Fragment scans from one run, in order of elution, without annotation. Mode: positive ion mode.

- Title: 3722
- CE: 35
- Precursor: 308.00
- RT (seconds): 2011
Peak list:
174.89 = 0.118 / 179.98 = 0.045 / 201.90 = 0.343 / 202.95 = 0.045 / 207.95 = 0.121 / 209.00 = 0.138 / 222.90 = 0.045 / 244.00 = 1.000
245.00 = 0.256 / 265.02 = 0.197 / 265.86 = 0.781 / 266.91 = 0.127 / 279.90 = 0.879 / 280.92 = 0.128

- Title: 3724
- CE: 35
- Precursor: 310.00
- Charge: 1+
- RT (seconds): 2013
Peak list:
201.74 = 0.108 / 201.94 = 0.117 / 203.95 = 0.245 / 244.00 = 0.374 / 244.99 = 0.200 / 245.98 = 0.794 / 246.96 = 0.197 / 264.92 = 0.144
265.08 = 0.148 / 266.91 = 0.130 / 267.86 = 0.646 / 280.88 = 0.118 / 281.91 = 1.000 / 282.95 = 0.138

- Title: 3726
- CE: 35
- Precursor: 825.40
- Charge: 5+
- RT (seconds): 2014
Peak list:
719.64 = 0.193 / 866.35 = 0.524 / 866.67 = 0.540 / 867.12 = 0.234 / 899.42 = 0.899 / 899.84 = 0.611 / 900.15 = 0.301 / 932.29 = 1.000
932.58 = 0.976 / 932.91 = 0.767 / 965.34 = 0.878 / 965.90 = 0.708 / 998.51 = 0.225 / 998.81 = 0.282

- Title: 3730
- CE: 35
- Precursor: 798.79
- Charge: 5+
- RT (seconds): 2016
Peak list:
666.82 = 0.239 / 746.44 = 0.230 / 833.08 = 0.359 / 833.48 = 0.501 / 833.76 = 0.271 / 866.20 = 0.585 / 866.51 = 0.720 / 866.79 = 0.708
898.96 = 0.345 / 899.55 = 0.997 / 900.30 = 0.236 / 932.50 = 1.000 / 933.30 = 0.232 / 965.35 = 0.469

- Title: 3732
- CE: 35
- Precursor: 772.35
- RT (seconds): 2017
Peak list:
443.18 = 0.302 / 461.01 = 0.375 / 461.24 = 0.559 / 463.18 = 0.261 / 481.13 = 0.562 / 592.24 = 0.526 / 608.14 = 0.772 / 609.15 = 0.277
610.12 = 1.000 / 611.13 = 0.262 / 623.17 = 0.287 / 643.26 = 0.557 / 746.18 = 0.260 / 746.49 = 0.255

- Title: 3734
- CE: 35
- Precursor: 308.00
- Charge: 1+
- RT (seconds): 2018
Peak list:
174.91 = 0.181 / 201.84 = 0.321 / 207.98 = 0.097 / 208.92 = 0.080 / 209.08 = 0.076 / 243.92 = 0.943 / 244.93 = 0.277 / 264.93 = 0.062
265.11 = 0.071 / 265.82 = 0.569 / 266.84 = 0.082 / 279.94 = 1.000 / 280.87 = 0.092 / 281.07 = 0.087

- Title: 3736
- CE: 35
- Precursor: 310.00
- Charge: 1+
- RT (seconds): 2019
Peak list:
176.88 = 0.095 / 201.94 = 0.144 / 203.90 = 0.275 / 207.94 = 0.055 / 209.05 = 0.096 / 244.00 = 0.289 / 245.00 = 0.190 / 246.00 = 0.622
246.94 = 0.184 / 266.81 = 0.060 / 267.83 = 0.653 / 280.92 = 0.114 / 281.91 = 1.000 / 282.83 = 0.124

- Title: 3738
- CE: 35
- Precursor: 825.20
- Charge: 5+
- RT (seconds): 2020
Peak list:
719.76 = 0.248 / 772.81 = 0.233 / 866.44 = 0.598 / 866.76 = 0.583 / 899.30 = 0.719 / 899.70 = 0.721 / 932.30 = 0.991 / 932.57 = 0.929
932.91 = 1.000 / 965.25 = 0.886 / 965.52 = 0.778 / 965.93 = 0.625 / 998.24 = 0.274 / 998.67 = 0.377

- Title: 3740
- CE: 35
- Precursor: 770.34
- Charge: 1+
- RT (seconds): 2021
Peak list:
443.19 = 0.494 / 444.16 = 0.123 / 461.14 = 0.799 / 462.11 = 0.199 / 479.09 = 0.143 / 572.14 = 0.165 / 590.19 = 0.469 / 591.14 = 0.144
608.19 = 1.000 / 609.16 = 0.301 / 623.07 = 0.309 / 641.03 = 0.133 / 641.30 = 0.121 / 752.11 = 0.242

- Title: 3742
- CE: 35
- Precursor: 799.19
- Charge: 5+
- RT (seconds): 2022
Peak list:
833.38 = 0.440 / 833.69 = 0.397 / 866.33 = 0.898 / 866.70 = 0.688 / 899.15 = 0.762 / 899.44 = 0.701 / 899.77 = 0.586 / 900.03 = 0.521
932.15 = 0.606 / 932.49 = 1.000 / 932.72 = 0.879 / 933.07 = 0.322 / 965.45 = 0.275 / 965.77 = 0.232

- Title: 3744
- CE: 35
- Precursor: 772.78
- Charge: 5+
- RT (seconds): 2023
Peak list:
609.14 = 0.186 / 610.19 = 0.238 / 666.97 = 0.220 / 693.48 = 0.200 / 746.01 = 0.237 / 746.27 = 0.179 / 833.14 = 0.359 / 833.67 = 0.436
866.00 = 0.370 / 866.48 = 0.781 / 899.52 = 1.000 / 932.30 = 0.270 / 932.53 = 0.239 / 932.85 = 0.253

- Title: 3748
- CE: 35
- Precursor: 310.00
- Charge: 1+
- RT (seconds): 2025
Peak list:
174.87 = 0.061 / 176.86 = 0.079 / 201.87 = 0.130 / 203.86 = 0.185 / 208.88 = 0.065 / 209.09 = 0.083 / 243.92 = 0.234 / 244.99 = 0.189
245.96 = 0.609 / 246.95 = 0.135 / 267.82 = 0.582 / 280.97 = 0.133 / 281.92 = 1.000 / 282.96 = 0.119

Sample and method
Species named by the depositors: Lotus japonicus
Acquired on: LTQ-FT (Thermo Fisher Scientific)
This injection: organism: Lotus japonicus; tissue: leaf; ecotype: B-129
Project: Metabolic profiling of flavonoids in Lotus japonicus
Accession: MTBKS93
